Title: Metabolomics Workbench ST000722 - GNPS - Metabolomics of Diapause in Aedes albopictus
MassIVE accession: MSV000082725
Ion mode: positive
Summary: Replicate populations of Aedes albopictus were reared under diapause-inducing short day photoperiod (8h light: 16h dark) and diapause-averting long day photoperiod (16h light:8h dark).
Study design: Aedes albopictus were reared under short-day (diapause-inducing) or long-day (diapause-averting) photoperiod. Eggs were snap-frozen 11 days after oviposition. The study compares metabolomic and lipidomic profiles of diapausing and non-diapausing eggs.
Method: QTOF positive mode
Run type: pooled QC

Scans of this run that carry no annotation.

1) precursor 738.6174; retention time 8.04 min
738.6223	999
465.3564	351
549.4869	243
467.3728	226
493.3818	25
577.5189	24
597.4976	18
439.3466	13
678.4674	13
495.4114	12
703.5975	10
720.5565	10
547.7228	10
695.5718	10

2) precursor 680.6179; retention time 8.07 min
663.4537	999
607.3922	320
551.3287	234
495.2662	195
439.2037	40
603.5250	25
59.0625	22

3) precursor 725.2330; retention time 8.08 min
643.5263	999
725.2319	290
665.4615	93
59.0624	41
665.5025	26
335.1259	21

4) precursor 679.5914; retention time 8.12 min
602.5221	999
380.2882	943
379.2846	768
382.3045	714
381.2997	586
662.5426	286
59.0627	120
601.5187	71
263.2367	61
264.2397	58
574.4889	54
644.5350	50
408.3217	44
265.2523	34

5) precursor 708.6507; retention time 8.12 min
88.1128	999
663.4512	647
567.5607	419
607.3933	317
551.3268	221
88.0780	203
337.2717	118
691.6355	106
495.2595	93
690.5850	81
673.6650	78
667.2467	74
690.6634	74
667.2277	71

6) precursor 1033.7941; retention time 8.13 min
643.5256	999
1033.8033	496
413.2668	265

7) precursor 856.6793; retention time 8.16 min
856.6763	999
839.6567	131
197.0799	101
821.6344	26
237.1117	14
839.7858	13
761.4930	11
773.5508	11
791.5472	10
761.5198	8
821.6721	8
796.6109	7
523.3692	6
149.1311	6

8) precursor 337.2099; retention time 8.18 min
59.0622	999
279.0943	38

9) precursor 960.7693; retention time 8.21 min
960.7590	999
863.7863	579
880.8107	302
121.0647	111
845.7705	88
665.4551	35
725.7092	33
943.7505	31
827.7815	28
664.4712	20
943.7210	17
725.7327	15
665.4888	15
816.6414	13

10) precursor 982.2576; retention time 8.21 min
982.2580	999
371.1014	175
355.0697	147
445.1174	130
429.0878	80
341.0183	44
281.0509	42
519.1370	29
503.1079	19
297.0817	17
266.9966	13
885.7560	11
223.0629	10
415.0368	8

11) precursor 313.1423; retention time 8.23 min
149.0226	999
91.0554	880
205.0878	386
313.1457	351
239.0609	146
65.0412	127
281.2566	26

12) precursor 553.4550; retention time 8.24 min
553.4573	999
535.5311	126
536.5407	87
475.4250	77
551.8719	35
477.2281	33
264.2666	21
500.5414	19
309.3072	15
265.2766	14
59.0595	13
265.2636	10
536.5977	10
535.5814	10
